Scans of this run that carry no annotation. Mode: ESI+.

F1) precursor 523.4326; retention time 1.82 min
Large	104.1074 184.0727 185.0752 505.3472
Small	86.0972 105.1105 124.9996 340.2911 521.6959

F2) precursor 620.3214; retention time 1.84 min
Large	184.0728 560.3064 620.3257
Small	104.1070 321.2096 457.1938 501.2265 504.2648 560.3845 561.2961

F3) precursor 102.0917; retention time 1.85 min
Large	60.0475 102.0931
Small	60.0837

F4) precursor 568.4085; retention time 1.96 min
Large	184.0727 510.3538 568.4091
Small	104.1089 492.3453 508.7207

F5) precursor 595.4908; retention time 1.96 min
Large	184.0730 185.0766 405.3715 559.4583 560.4753 577.4620 577.4874 577.5190 578.4872 595.4913

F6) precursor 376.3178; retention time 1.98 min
Large	335.1711 376.3176
Small	256.9607 271.9769 274.9479 275.1708 335.1946 341.2626 359.3142 359.3260

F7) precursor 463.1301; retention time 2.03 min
Large	207.0320 223.0643 281.0488 297.0819 341.0131 342.0172 355.0645 371.0993 430.0848 446.1219

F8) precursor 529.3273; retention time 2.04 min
Large	492.3449 529.3270
Small	104.1074 162.9465 327.2843 433.1989 445.2039 489.2352 492.2739 499.7834

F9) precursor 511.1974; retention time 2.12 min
Large	104.1078 184.0734 185.0755 455.1317 493.3440 511.1981
Small	105.1107 125.0003 328.2949 493.3785

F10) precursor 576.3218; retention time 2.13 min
Large	88.1134 576.3197
Small	277.2151 390.3655 433.1396 454.2303 456.1804 531.2930 540.4324 558.4543

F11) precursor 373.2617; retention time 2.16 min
Large	245.2284 264.2380 271.9445 284.2718 295.1912 338.2738 338.3150 355.2153 356.1239 373.2621

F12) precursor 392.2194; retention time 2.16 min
Large	149.0226 150.0243 310.1696 351.1917
Small	167.0321 168.0373 271.9293 271.9454 308.1532 375.2362

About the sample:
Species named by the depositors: Homo sapiens
Title: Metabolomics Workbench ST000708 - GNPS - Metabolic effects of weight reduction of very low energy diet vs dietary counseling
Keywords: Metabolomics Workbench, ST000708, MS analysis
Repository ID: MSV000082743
